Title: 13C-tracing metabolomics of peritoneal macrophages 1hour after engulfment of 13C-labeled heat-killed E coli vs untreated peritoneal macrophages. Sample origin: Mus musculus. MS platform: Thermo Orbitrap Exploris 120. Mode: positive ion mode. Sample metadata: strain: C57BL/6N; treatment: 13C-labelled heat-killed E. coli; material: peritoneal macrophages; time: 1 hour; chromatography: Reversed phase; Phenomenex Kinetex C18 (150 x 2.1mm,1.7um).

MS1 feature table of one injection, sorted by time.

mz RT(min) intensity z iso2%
849.018 1.74 5.5e5 - -
848.617 1.74 4.7e5 - -
388.254 1.74 4.6e5 - -
849.219 1.74 3.4e5 - -
848.417 1.74 2.5e5 - -
393.209 1.74 2.0e5 - -
371.228 1.74 1.4e5 - -
257.226 1.74 1.3e5 - -
251.139 1.74 1.1e5 - -
362.209 1.74 7.4e4 - -
808.998 1.75 1.0e6 - -
808.798 1.75 9.1e5 - -
809.199 1.75 8.7e5 - -
809.399 1.75 5.3e5 - -
808.598 1.75 4.5e5 - -
846.015 1.75 4.0e5 - -
846.215 1.75 3.4e5 - -
846.416 1.75 2.3e5 - -
217.155 1.75 1.9e5 - -
845.615 1.75 1.5e5 - -
247.165 1.75 1.3e5 - -
402.233 1.75 1.2e5 - -
251.206 1.75 9.5e4 - -
926.058 1.75 9.1e4 - -
432.280 1.75 4.9e5 - -
243.170 1.75 3.3e5 - -
297.127 1.75 2.5e5 - -
437.236 1.75 1.4e5 - -
857.629 1.75 9.4e4 - -
332.218 1.75 6.0e4 - -
420.727 1.75 8.0e5 2 -
357.214 1.75 4.5e5 - -
476.307 1.75 4.2e5 - -
820.011 1.75 2.7e5 - -
316.223 1.75 1.3e5 - -
130.159 1.76 9.4e5 - -
520.333 1.76 3.6e5 - -
190.090 1.76 2.9e5 - -
294.221 1.76 2.3e5 - -
342.239 1.76 1.6e5 - -
734.931 1.76 1.2e5 - -
866.441 1.76 2.1e5 - -
90.008 1.76 1.7e5 - -
153.127 1.76 1.0e5 - -
313.155 1.77 1.1e6 - -
710.610 1.77 1.0e6 2 -
710.360 1.77 8.2e5 2 -
870.445 1.77 8.1e5 - -
870.195 1.77 6.4e5 2 -
866.691 1.77 4.1e5 - -
869.944 1.77 4.0e5 1 -
866.942 1.77 3.6e5 - -
318.181 1.77 3.4e5 - -
714.114 1.77 3.2e5 - -
889.901 1.77 2.4e5 2 -
779.897 1.77 2.2e5 - -
778.554 1.77 1.2e5 - -
215.125 1.77 6.5e5 - -
189.149 1.77 6.5e5 - -
459.257 1.77 5.4e5 1 -
241.204 1.77 3.9e5 - -
253.141 1.77 3.3e5 - -
663.349 1.77 1.9e5 - -
213.148 1.77 1.4e5 - -
123.040 1.77 8.6e4 - -
171.138 1.78 1.1e6 1 -
211.130 1.78 8.5e5 - -
260.186 1.78 4.9e5 - -
398.157 1.78 3.2e5 - -
905.196 1.78 3.0e5 - -
704.265 1.78 2.0e5 - -
149.023 1.78 1.6e5 - -
792.549 1.78 1.0e5 - -
239.125 1.78 9.5e4 - -
419.264 1.78 8.0e4 - -
180.065 1.78 4.1e5 - -
905.340 1.78 2.9e5 - -
792.173 1.78 2.5e5 - -
905.053 1.78 2.0e5 - -
792.298 1.78 2.0e5 - -
170.118 1.78 1.5e5 - -
905.628 1.78 1.4e5 - -
210.110 1.78 1.2e5 - -
159.084 1.78 8.9e4 - -
309.131 1.78 8.5e4 - -
437.274 1.78 7.8e4 - -
223.094 1.78 7.7e4 - -
113.096 1.79 1.2e6 - -
149.117 1.79 3.6e5 - -
692.163 1.79 1.9e5 - -
583.272 1.79 1.6e5 - -
169.086 1.79 1.5e5 - -
239.175 1.79 1.2e5 - -
269.172 1.79 8.9e4 - -
259.202 1.79 8.2e5 - -
281.095 1.79 3.6e5 - -
255.157 1.79 2.8e5 - -
355.064 1.79 2.3e5 - -
123.117 1.79 2.2e5 - -
111.081 1.79 2.2e5 - -
691.912 1.79 2.0e5 - -
691.661 1.79 1.3e5 - -
131.107 1.79 1.2e5 - -
363.238 1.79 4.5e5 1 -
169.122 1.79 2.9e5 - -
293.186 1.79 2.6e5 - -
100.076 1.79 2.0e5 - -
129.128 1.79 1.9e5 - -
84.045 1.79 1.5e5 - -
267.120 1.79 1.4e5 - -
69.070 1.79 1.2e5 - -
76.039 1.79 8.3e4 - -
297.131 1.79 6.3e4 - -
203.164 1.79 5.9e4 - -
111.039 1.80 4.4e5 - -
255.120 1.80 1.7e5 - -
295.115 1.80 1.5e5 - -
227.128 1.80 9.8e4 - -
290.160 1.80 6.9e4 - -
417.157 1.80 6.8e4 - -
131.904 1.80 6.8e4 - -
237.110 1.80 6.6e4 - -
282.910 1.80 6.6e4 - -
237.149 1.80 6.3e4 - -
173.030 1.80 5.9e4 - -
204.105 1.80 8.5e5 1 -
590.280 1.80 2.7e5 - -
243.280 1.80 2.5e5 - -
245.138 1.80 1.7e5 - -
235.094 1.80 1.6e5 - -
285.131 1.80 1.5e5 - -
270.042 1.80 1.3e5 - -
362.254 1.80 9.1e4 - -
344.215 1.80 8.2e4 - -
114.964 1.80 6.7e4 - -
214.141 1.80 6.6e4 - -
385.220 1.81 5.4e5 1 -
345.227 1.81 2.8e5 1 -
341.157 1.81 1.5e5 - -
380.264 1.81 7.9e4 - -
355.173 1.81 7.4e4 - -
139.018 1.81 6.1e4 - -
99.013 1.81 2.0e5 - -
411.199 1.81 7.6e4 - -
185.154 1.82 1.9e5 - -
68.994 1.82 1.8e5 - -
172.133 1.82 1.2e5 - -
283.115 1.82 1.1e5 - -
95.044 1.82 1.0e5 - -
497.343 1.82 9.0e4 - -
153.091 1.82 7.9e4 - -
191.164 1.82 7.4e4 - -
225.146 1.82 6.7e4 - -
257.168 1.82 6.3e4 - -
116.107 1.82 6.3e4 - -
104.071 1.82 5.8e4 - -
167.013 1.82 2.4e5 - -
102.536 1.82 2.0e5 - -
241.180 1.82 1.1e5 - -
426.189 1.82 1.1e5 - -
265.105 1.82 9.4e4 - -
309.127 1.83 1.2e6 1 -
442.249 1.83 1.8e5 - -
252.080 1.83 1.5e5 - -
194.115 1.83 1.3e5 - -
401.254 1.83 1.2e5 - -
325.126 1.83 6.1e4 - -
172.956 1.83 5.2e5 - -
419.264 1.83 1.1e5 - -
332.243 1.83 6.0e4 - -
273.167 1.84 6.2e5 1 -
805.763 1.84 4.0e5 3 -
251.185 1.84 3.5e5 1 -
496.340 1.84 3.4e5 - -
217.180 1.84 2.8e5 - -
116.053 1.84 1.9e5 - -
195.993 1.84 1.8e5 - -
174.953 1.84 1.7e5 - -
223.180 1.84 1.3e5 - -
281.172 1.84 1.2e5 - -
810.770 1.84 1.1e5 - -
214.123 1.84 1.1e5 - -
311.146 1.84 1.1e5 - -
209.115 1.84 8.3e4 - -
138.555 1.84 6.6e4 - -
339.740 1.84 6.5e4 - -
99.512 1.84 7.9e5 - -
127.112 1.84 5.9e5 1 -
131.974 1.84 5.0e5 - -
97.065 1.84 2.1e5 - -
397.183 1.84 8.7e4 - -
271.152 1.84 6.9e4 - -
288.217 1.84 6.3e4 - -
81.070 1.84 6.0e4 - -
811.104 1.84 5.9e4 - -
94.045 1.84 8.8e5 - -
137.133 1.84 6.3e5 1 -
118.528 1.84 4.5e5 - -
329.159 1.84 2.7e5 - -
284.058 1.84 2.2e5 - -
178.991 1.84 8.4e4 - -
245.138 1.84 8.0e4 - -
201.185 1.84 6.9e4 - -
265.141 1.84 6.0e4 - -
519.138 1.85 2.3e5 1 -
293.136 1.85 1.1e5 - -
303.058 1.85 8.9e4 - -
167.999 1.85 8.3e4 - -
104.031 1.85 6.3e4 - -
441.246 1.85 7.3e5 - -
218.121 1.85 4.1e5 - -
269.136 1.85 3.0e5 1 -
88.509 1.85 2.7e5 - -
110.519 1.85 2.5e5 - -
271.115 1.85 1.5e5 - -
200.996 1.85 1.2e5 - -
337.162 1.85 7.0e4 - -
299.149 1.85 6.9e4 - -
357.152 1.85 6.0e4 - -
339.142 1.86 4.4e5 1 -
122.547 1.86 2.8e5 - -
94.546 1.86 1.0e5 - -
251.125 1.86 9.1e4 - -
423.295 1.86 9.0e4 - -
128.107 1.86 9.0e4 - -
198.149 1.86 7.8e4 - -
371.264 1.86 7.7e4 - -
405.285 1.86 7.5e4 - -
309.131 1.86 6.9e4 - -
229.141 1.86 2.3e5 - -
445.277 1.86 1.8e5 - -
100.011 1.86 1.4e5 - -
334.186 1.86 9.5e4 - -
267.156 1.86 7.2e4 - -
207.099 1.86 7.1e4 - -
181.159 1.86 6.3e4 - -
328.915 1.86 5.8e4 - -
246.243 1.87 1.0e6 1 -
343.212 1.87 4.3e5 - -
239.162 1.87 2.9e5 - -
291.196 1.87 1.6e5 - -
383.204 1.87 1.5e5 - -
309.206 1.87 1.5e5 - -
187.133 1.87 1.3e5 - -
361.222 1.87 1.2e5 - -
313.162 1.87 9.2e4 - -
566.309 1.87 7.8e4 - -
443.256 1.87 5.9e4 - -
199.169 1.87 7.7e5 1 -
345.227 1.87 5.1e5 1 -
90.009 1.87 2.9e5 - -
125.096 1.87 1.2e5 - -
202.217 1.87 1.2e5 - -
283.188 1.87 1.1e5 - -
279.120 1.87 1.1e5 - -
149.045 1.87 8.8e4 - -
448.291 1.87 7.6e4 - -
190.071 1.87 7.5e4 - -
309.167 1.87 6.8e4 - -
399.147 1.87 6.7e4 - -
157.086 1.87 6.0e4 - -
524.371 1.88 1.1e6 1 -
99.014 1.88 7.6e5 - -
310.162 1.88 1.4e5 2 -
167.055 1.88 1.4e5 - -
140.068 1.88 1.2e5 - -
167.107 1.88 1.1e5 - -
143.107 1.88 1.1e5 - -
279.156 1.88 9.0e4 - -
221.190 1.88 7.7e4 - -
274.165 1.88 7.2e4 - -
471.246 1.88 7.0e4 - -
331.209 1.88 3.4e5 - -
359.107 1.88 3.1e5 - -
309.227 1.88 2.3e5 - -
337.125 1.88 1.9e5 - -
99.011 1.88 1.3e5 - -
211.133 1.88 1.1e5 - -
153.993 1.88 8.9e4 - -
527.297 1.88 8.4e4 - -
243.196 1.88 7.3e4 - -
141.959 1.88 1.1e6 - -
159.969 1.88 4.2e5 - -
77.999 1.88 2.8e5 - -
111.519 1.88 2.3e5 - -
180.990 1.88 1.7e5 - -
152.995 1.88 1.6e5 - -
546.354 1.88 1.4e5 - -
91.505 1.88 1.4e5 - -
285.066 1.88 9.4e4 - -
213.983 1.88 6.9e4 - -
112.528 1.88 6.9e4 - -
315.264 1.88 6.7e4 - -
163.133 1.89 5.5e5 - -
110.521 1.89 3.6e5 - -
115.964 1.89 2.1e5 - -
111.969 1.89 1.4e5 - -
158.986 1.89 1.2e5 - -
181.988 1.89 1.1e5 - -
172.206 1.89 9.8e4 - -
107.071 1.89 9.4e4 - -
478.293 1.89 9.0e4 - -
227.128 1.89 8.1e4 - -
323.183 1.89 6.8e4 - -
225.149 1.89 6.8e4 - -
339.285 1.89 4.8e5 - -
119.014 1.89 2.0e5 - -
371.240 1.89 1.7e5 - -
337.279 1.89 1.6e5 - -
212.165 1.89 1.4e5 - -
230.175 1.89 1.4e5 - -
365.193 1.89 1.4e5 - -
331.248 1.89 1.2e5 - -
349.199 1.89 9.3e4 - -
155.991 1.89 8.5e4 - -
338.282 1.89 8.2e4 - -
177.127 1.89 7.8e4 - -
222.606 1.89 6.7e4 - -
196.017 1.89 6.6e4 - -
207.159 1.90 1.2e5 - -
353.157 1.90 1.2e5 - -
366.139 1.90 9.3e4 - -
325.162 1.90 7.6e4 - -
396.259 1.90 6.8e4 - -
329.194 1.90 6.4e4 - -
249.110 1.90 6.2e4 - -
184.485 1.90 6.0e4 - -
367.209 1.90 1.0e6 1 -
97.515 1.90 6.5e5 - -
327.217 1.90 4.9e5 1 -
349.258 1.90 2.2e5 - -
411.304 1.90 1.3e5 - -
251.161 1.90 9.7e4 - -
109.524 1.90 9.6e4 - -
278.610 1.90 8.6e4 - -
223.130 1.90 7.8e4 - -
786.448 1.90 6.3e4 - -
325.200 1.90 6.1e4 - -
522.356 1.91 8.6e5 1 -
98.014 1.91 4.2e5 - -
526.314 1.91 3.1e5 1 -
381.188 1.91 1.0e5 - -
401.245 1.91 7.7e4 - -
397.238 1.91 7.0e4 - -
401.215 1.91 6.4e4 - -
179.064 1.91 6.3e4 - -
411.758 1.91 6.0e4 - -
166.714 1.91 7.7e5 - -
166.213 1.91 7.4e5 - -
187.729 1.91 6.5e5 - -
332.421 1.91 5.6e5 - -
183.078 1.91 5.5e5 - -
331.418 1.91 5.2e5 - -
329.411 1.91 2.3e5 - -
268.063 1.91 1.9e5 - -
165.711 1.91 1.9e5 - -
165.209 1.91 1.8e5 - -
394.301 1.91 1.7e5 - -
213.185 1.91 1.7e5 - -
187.228 1.91 1.6e5 - -
186.726 1.91 1.6e5 - -
330.415 1.91 1.4e5 - -
544.338 1.91 1.1e5 - -
288.641 1.91 9.2e4 - -
233.078 1.91 9.1e4 - -
814.559 1.91 9.0e4 - -
269.139 1.91 9.0e4 - -
434.306 1.91 8.6e4 - -
205.060 1.91 8.2e4 - -
195.101 1.91 8.0e4 - -
397.324 1.91 6.2e4 - -
232.137 1.92 6.5e5 - -
183.138 1.92 1.2e5 - -
760.432 1.92 9.5e4 - -
216.196 1.92 9.4e4 - -
117.960 1.92 8.6e4 - -
149.023 1.92 6.8e4 - -
139.963 1.92 6.8e4 - -
176.071 1.92 9.6e5 1 -
357.088 1.92 6.6e5 1 -
215.529 1.92 3.3e5 - -
236.043 1.92 3.0e5 - -
130.522 1.92 1.8e5 - -
111.117 1.92 1.8e5 - -
219.195 1.92 1.3e5 - -
129.128 1.92 6.9e4 - -
185.723 1.92 5.8e4 - -
510.392 1.93 2.6e5 1 -
90.008 1.93 2.5e5 - -
295.151 1.93 1.7e5 - -
179.106 1.93 9.5e4 - -
400.748 1.93 7.9e4 - -
402.735 1.93 7.6e4 - -
123.081 1.93 7.6e4 - -
263.125 1.93 7.2e4 - -
318.191 1.93 6.8e4 - -
109.522 1.93 6.9e5 - -
399.764 1.93 6.5e5 2 -
301.285 1.93 3.0e5 - -
89.008 1.93 1.9e5 - -
